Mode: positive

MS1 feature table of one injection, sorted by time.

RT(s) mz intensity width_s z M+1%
992 243.892 2.1e1 2 - -
992 511.510 2.0e1 5 - -
992 648.642 5.6e1 11 - -
992 588.541 4.7e1 4 - -
992 609.614 4.4e1 3 - -
992 702.692 3.4e1 9 - -
992 545.484 2.5e1 6 - -
992 509.475 2.1e1 8 - -
992 396.339 1.7e1 5 - -
993 656.575 5.0e1 3 - -
993 649.641 4.1e1 5 - -
993 595.592 3.8e1 3 - -
993 522.510 3.2e1 3 - -
993 565.559 3.7e1 6 - -
993 531.447 3.1e1 5 - -
993 750.545 2.5e1 7 - -
994 616.581 5.4e1 13 - -
994 619.598 4.5e1 8 - -
994 678.677 4.1e1 7 - -
994 659.633 3.2e1 4 - -
994 684.644 2.8e1 6 - -
994 491.437 2.5e1 5 - -
994 528.431 1.8e1 4 - -
994 745.667 1.8e1 5 - -
994 562.545 4.5e1 7 - -
994 672.630 3.9e1 6 - -
994 718.690 3.6e1 4 - -
994 572.504 3.4e1 5 - -
994 520.483 3.0e1 9 - -
994 537.517 2.9e1 5 - -
994 751.533 2.2e1 7 - -
994 556.586 2.1e1 6 - -
994 399.308 2.0e1 4 - -
995 582.595 6.1e1 13 - -
995 666.680 4.4e1 5 - -
995 547.491 3.1e1 6 - -
995 611.189 2.9e1 4 - -
995 103.960 2.7e1 14 - -
995 559.500 2.5e1 15 - -
995 624.196 2.1e1 5 - -
995 459.343 1.9e1 4 - -
995 538.526 5.1e1 7 - -
995 577.546 4.4e1 5 - -
995 688.661 3.8e1 8 - -
995 629.566 3.4e1 5 - -
995 508.481 3.0e1 13 - -
995 102.130 2.6e1 12 - -
995 217.109 2.3e1 6 - -
995 625.198 1.8e1 6 - -
995 521.485 1.7e1 3 - -
995 762.751 1.7e1 4 - -
995 495.462 1.6e1 5 - -
996 590.562 5.7e1 6 - -
996 524.511 5.0e1 5 - -
996 621.616 4.6e1 12 - -
996 663.664 3.5e1 8 - -
996 687.637 2.8e1 4 - -
996 746.721 2.4e1 4 - -
996 571.489 1.9e1 5 - -
996 511.496 1.8e1 4 - -
996 500.515 1.7e1 7 - -
996 595.596 5.4e1 8 - -
996 658.621 5.2e1 3 - -
996 646.633 4.6e1 5 - -
996 581.589 4.4e1 7 - -
996 673.620 3.8e1 4 - -
996 637.650 3.6e1 5 - -
996 558.501 2.1e1 5 - -
996 667.598 1.9e1 5 - -
997 622.623 6.5e1 5 - -
997 664.668 5.0e1 10 - -
997 579.562 4.6e1 4 - -
997 635.631 4.6e1 7 - -
997 591.564 4.4e1 8 - -
997 615.561 3.9e1 6 - -
997 575.526 3.9e1 7 - -
997 540.546 3.6e1 8 - -
997 521.475 2.1e1 4 - -
997 687.659 1.9e1 4 - -
997 261.139 1.8e1 3 - -
997 668.631 3.3e1 3 - -
997 627.588 2.9e1 3 - -
997 729.688 2.1e1 4 - -
998 636.637 5.6e1 3 - -
998 624.643 4.9e1 7 - -
998 600.530 3.3e1 4 - -
998 549.512 2.9e1 3 - -
998 665.436 1.7e1 3 - -
998 610.635 4.5e1 5 - -
998 522.507 3.1e1 8 - -
998 102.133 2.6e1 3 - -
998 570.594 2.2e1 6 - -
998 518.456 2.2e1 2 - -
998 736.700 2.0e1 5 - -
999 436.352 7.2e1 4 1 41
999 568.587 5.6e1 5 - -
999 670.627 3.6e1 3 - -
999 649.639 3.4e1 4 - -
999 574.530 3.2e1 5 - -
999 401.296 3.1e1 7 - -
999 612.633 2.3e1 5 - -
999 438.370 2.2e1 3 - -
999 712.657 1.8e1 6 - -
1000 167.037 7.2e1 3 - -
1000 554.564 4.5e1 12 - -
1000 422.338 3.6e1 4 - -
1000 445.326 3.4e1 5 - -
1000 655.615 3.4e1 4 - -
1000 355.273 2.1e1 4 - -
1000 338.352 4.3e1 7 - -
1000 657.607 3.0e1 6 - -
1000 704.702 2.9e1 6 - -
1000 643.597 2.5e1 3 - -
1000 724.690 2.3e1 3 - -
1001 652.673 3.5e1 6 - -
1001 669.618 2.4e1 3 - -
1001 528.557 2.0e1 8 - -
1001 385.301 2.9e1 12 - -
1001 598.522 2.5e1 3 - -
1001 399.310 2.2e1 3 - -
1001 473.346 1.9e1 7 - -
1002 620.617 6.3e1 3 - -
1002 674.656 4.3e1 5 - -
1002 638.662 4.2e1 6 - -
1002 579.574 3.7e1 4 - -
1002 703.693 2.5e1 5 - -
1002 607.594 4.7e1 9 - -
1002 664.678 4.0e1 4 - -
1002 581.583 3.9e1 24 - -
1002 720.702 2.8e1 3 - -
1002 528.416 1.8e1 6 - -
1003 610.625 4.9e1 5 - -
1003 565.545 3.9e1 6 - -
1003 631.590 3.8e1 17 - -
1003 617.574 3.7e1 8 - -
1003 661.644 3.7e1 7 - -
1003 625.553 2.1e1 5 - -
1003 533.369 1.7e1 4 - -
1003 250.185 1.7e1 11 - -
1003 608.606 6.6e1 6 - -
1003 622.627 6.6e1 11 - -
1003 636.651 5.0e1 3 - -
1003 690.680 4.5e1 4 - -
1003 357.268 4.3e1 9 - -
1003 680.682 3.9e1 8 - -
1003 603.559 3.6e1 9 - -
1003 567.565 3.5e1 7 - -
1003 670.619 3.2e1 6 - -
1003 671.628 2.8e1 8 - -
1003 497.497 1.8e1 5 - -
1004 630.603 3.9e1 4 - -
1004 742.712 2.6e1 4 - -
1004 646.623 5.6e1 11 - -
1004 664.656 5.1e1 4 - -
1004 563.530 3.5e1 4 - -
1004 589.539 3.4e1 13 - -
1004 706.709 3.0e1 5 - -
1004 534.502 2.6e1 6 - -
1004 696.679 2.3e1 4 - -
1004 708.513 1.7e1 5 - -
1005 596.611 5.9e1 15 - -
1005 662.642 5.1e1 4 - -
1005 562.534 5.0e1 10 - -
1005 702.671 3.2e1 7 - -
1005 684.627 3.0e1 10 - -
1005 136.025 2.1e1 7 - -
1005 579.564 3.9e1 8 - -
1005 560.519 3.4e1 8 - -
1006 634.629 6.6e1 6 - -
1006 666.692 3.8e1 17 - -
1006 522.493 3.5e1 5 - -
1006 102.131 2.8e1 20 - -
1006 273.173 1.9e1 5 - -
1006 523.514 1.7e1 5 - -
1006 592.577 6.2e1 6 - -
1006 632.609 5.4e1 11 - -
1006 652.661 5.1e1 3 - -
1006 538.529 4.7e1 7 - -
1006 678.672 4.6e1 4 - -
1006 612.560 3.4e1 5 - -
1006 526.535 3.1e1 6 - -
1006 750.534 3.0e1 6 - -
1006 764.544 2.5e1 4 - -
1006 611.522 2.4e1 5 - -
1006 485.390 1.8e1 3 - -
1007 576.554 5.1e1 21 - -
1007 633.610 4.7e1 16 - -
1007 617.582 3.8e1 11 - -
1007 635.641 3.6e1 6 - -
1007 509.493 1.9e1 4 - -
1007 605.579 5.0e1 9 - -
1007 588.551 3.8e1 8 - -
1007 573.511 3.1e1 5 - -
1007 597.616 2.3e1 7 - -
1007 556.586 2.0e1 6 - -
1007 585.522 1.9e1 7 - -
1008 552.553 5.1e1 3 - -
1008 637.651 4.4e1 6 - -
1008 682.651 3.7e1 5 - -
1008 675.659 3.7e1 4 - -
1008 429.319 2.7e1 6 - -
1008 627.549 2.6e1 5 - -
1008 634.620 6.8e1 6 - -
1008 650.662 6.3e1 12 - -
1008 638.652 4.9e1 4 - -
1008 537.520 3.4e1 19 - -
1008 698.647 2.7e1 5 - -
1008 563.538 2.4e1 3 - -
1008 701.687 1.7e1 3 - -
1009 650.654 5.8e1 9 - -
1009 357.269 4.9e1 3 - -
1009 471.345 1.7e1 4 - -
1009 620.619 5.7e1 3 - -
1009 534.509 4.0e1 8 - -
1009 660.653 4.0e1 9 - -
1009 524.514 3.6e1 6 - -
1009 567.573 3.4e1 3 - -
1009 445.323 2.9e1 6 - -
1009 587.533 2.7e1 11 - -
1010 401.293 5.3e1 13 - -
1010 182.193 4.8e1 16 - -
1010 685.642 2.5e1 10 - -
1010 712.644 2.4e1 3 - -
1010 250.188 1.9e1 4 - -
1010 760.761 1.7e1 8 - -
1010 672.637 5.1e1 10 - -
1010 644.615 4.5e1 7 - -
1010 570.599 2.7e1 5 - -
1010 523.494 2.7e1 6 - -
1010 726.667 2.3e1 5 - -
1011 338.346 5.0e1 7 - -
1011 554.571 4.3e1 10 - -
1011 487.376 2.4e1 3 - -
1011 622.634 6.6e1 6 - -
1011 536.166 5.9e1 7 - -
1011 526.530 4.3e1 6 - -
1011 657.608 4.2e1 12 - -
1011 562.533 3.8e1 12 - -
1011 522.500 3.6e1 3 - -
1011 633.620 3.6e1 4 - -
1011 659.626 3.4e1 4 - -
1011 559.495 3.1e1 3 - -
1011 539.537 3.0e1 15 - -
1011 512.526 2.9e1 13 - -
1011 687.648 2.5e1 3 - -
1011 763.533 2.1e1 8 - -
1012 606.598 7.1e1 30 - -
1012 582.590 6.5e1 11 - -
1012 664.668 5.5e1 8 - -
1012 647.628 4.4e1 4 - -
1012 620.613 6.4e1 8 - -
1012 677.662 4.2e1 4 - -
1012 702.680 3.9e1 4 - -
1012 549.513 3.5e1 8 - -
1012 520.487 2.6e1 3 - -
1012 625.553 2.2e1 4 - -
1013 619.587 5.2e1 13 - -
1013 385.296 3.3e1 6 - -
1013 628.597 3.1e1 3 - -
1013 680.704 3.1e1 3 - -
1013 537.173 2.8e1 6 - -
1013 217.110 2.8e1 8 - -
1013 543.459 1.9e1 8 - -
1013 662.647 6.3e1 5 - -
1013 566.572 5.9e1 7 - -
1013 552.553 5.7e1 8 - -
1013 610.625 5.7e1 15 - -
1013 621.605 5.5e1 7 - -
1013 658.615 5.0e1 6 - -
1013 649.646 4.6e1 5 - -
1013 399.313 3.0e1 8 - -
1014 554.560 4.6e1 7 - -
1014 629.576 3.0e1 4 - -
1014 525.519 2.9e1 7 - -
1014 129.990 2.1e1 5 - -
1014 676.666 5.6e1 6 - -
1014 624.637 5.5e1 10 - -
1014 550.539 4.9e1 23 - -
1014 647.622 4.8e1 6 - -
1014 602.560 4.8e1 20 - -
1014 579.564 4.6e1 5 - -
1014 607.593 4.6e1 5 - -
1014 577.548 3.7e1 6 - -
1014 556.582 2.8e1 4 - -
1014 671.631 2.8e1 3 - -
1014 711.654 2.4e1 4 - -
1014 493.454 2.3e1 5 - -
1015 540.554 4.0e1 5 - -
1015 595.599 3.9e1 6 - -
1015 551.533 3.8e1 18 - -
1015 534.500 3.4e1 7 - -
1015 492.443 3.0e1 5 - -
1015 584.513 2.2e1 4 - -
1015 598.507 2.0e1 5 - -
1015 580.581 7.2e1 26 - -
1015 664.653 5.4e1 4 - -
1015 621.618 4.5e1 6 - -
1015 702.694 3.3e1 6 - -
1015 631.588 2.9e1 7 - -
1015 697.640 2.8e1 3 - -
1015 613.552 2.4e1 5 - -
1015 559.501 2.4e1 6 - -
1015 509.496 2.3e1 6 - -
1015 519.478 1.7e1 6 - -
1016 636.641 6.5e1 19 - -
1016 568.589 5.7e1 7 - -
1016 618.589 5.5e1 6 - -
1016 644.606 4.9e1 4 - -
1016 659.610 4.0e1 9 - -
1016 560.519 3.5e1 6 - -
1016 633.612 3.4e1 5 - -
1016 561.512 3.3e1 13 - -
1016 508.485 2.6e1 5 - -
1016 496.487 2.6e1 5 - -
1016 103.961 2.6e1 10 - -
1016 533.479 2.5e1 8 - -
1016 677.486 2.1e1 5 - -
1016 596.608 6.9e1 7 - -
1016 646.630 5.4e1 9 - -
1016 591.564 5.3e1 16 - -
1016 635.621 5.2e1 5 - -
1016 704.685 3.9e1 10 - -
1016 535.495 3.1e1 5 - -
1016 510.502 2.9e1 8 - -
1016 544.474 2.0e1 12 - -
1016 555.568 1.9e1 5 - -
1016 764.544 1.9e1 4 - -
1016 528.549 1.7e1 5 - -
1017 606.590 7.6e1 6 - -
1017 594.592 6.8e1 7 - -
1017 646.621 5.3e1 9 - -
1017 690.671 4.7e1 5 - -
1017 618.604 4.5e1 4 - -
1017 649.635 4.3e1 2 - -
1017 565.558 4.2e1 7 - -
1017 313.243 3.2e1 6 - -
1017 653.569 2.3e1 6 - -
1017 102.092 2.0e1 7 - -
1017 358.275 1.9e1 5 - -
1017 594.599 6.7e1 5 - -
1017 538.536 5.5e1 8 - -
1017 638.640 4.5e1 5 - -
1017 651.666 3.3e1 3 - -
1017 617.599 2.9e1 3 - -
1018 642.600 3.8e1 8 - -
1018 445.319 2.9e1 7 - -
1018 543.472 2.2e1 4 - -
1018 149.026 2.0e1 6 - -
1018 957.564 6.0e1 5 - -
1018 573.504 2.9e1 6 - -
1019 251.185 5.1e1 6 - -
1019 540.562 2.8e1 4 - -
1019 595.495 1.9e1 4 - -
1020 284.188 7.3e1 5 1 22
1020 691.506 2.4e1 6 - -
1020 191.146 2.3e1 4 - -
1020 254.253 7.1e1 4 - -
1020 240.238 6.5e1 4 - -
1020 229.206 5.0e1 5 - -
1020 198.191 4.2e1 5 - -
1020 173.136 2.5e1 3 - -
1020 686.453 2.5e1 7 - -
1020 976.577 1.9e1 6 - -
1021 392.319 7.2e1 4 - -
1021 193.163 7.0e1 4 - -
1021 268.269 6.3e1 4 - -
1021 282.283 5.0e1 4 - -
1021 212.202 4.6e1 3 - -
1021 431.328 3.8e1 4 - -
1021 651.676 3.8e1 5 - -
1021 635.450 1.8e1 8 - -
1022 175.152 4.3e1 6 - -
1022 643.586 2.8e1 4 - -
1022 533.366 1.9e1 4 - -
1022 629.566 4.1e1 8 - -
1022 686.665 3.9e1 4 - -
1022 393.323 2.4e1 4 - -
1022 339.792 2.4e1 4 - -
1022 652.554 1.7e1 3 - -
1023 624.638 5.8e1 3 - -
1023 647.633 3.5e1 5 - -
1023 583.601 2.9e1 3 - -
1023 573.511 2.8e1 5 - -
1023 531.383 2.4e1 6 - -
1023 656.612 4.8e1 2 - -
1023 711.653 2.7e1 4 - -
1023 719.544 2.5e1 8 - -
1023 543.455 2.4e1 7 - -
1023 570.587 2.4e1 4 - -
1023 584.498 2.4e1 6 - -
1023 480.448 1.9e1 7 - -
1024 636.648 7.4e1 5 - -
1024 633.615 6.4e1 6 - -
1024 554.565 6.4e1 21 - -
1024 718.718 4.9e1 5 - -
1024 609.625 4.4e1 5 - -
1024 740.717 2.7e1 4 - -
1024 555.579 1.9e1 4 - -
1024 517.449 1.7e1 4 - -
1024 568.579 7.5e1 4 1 48
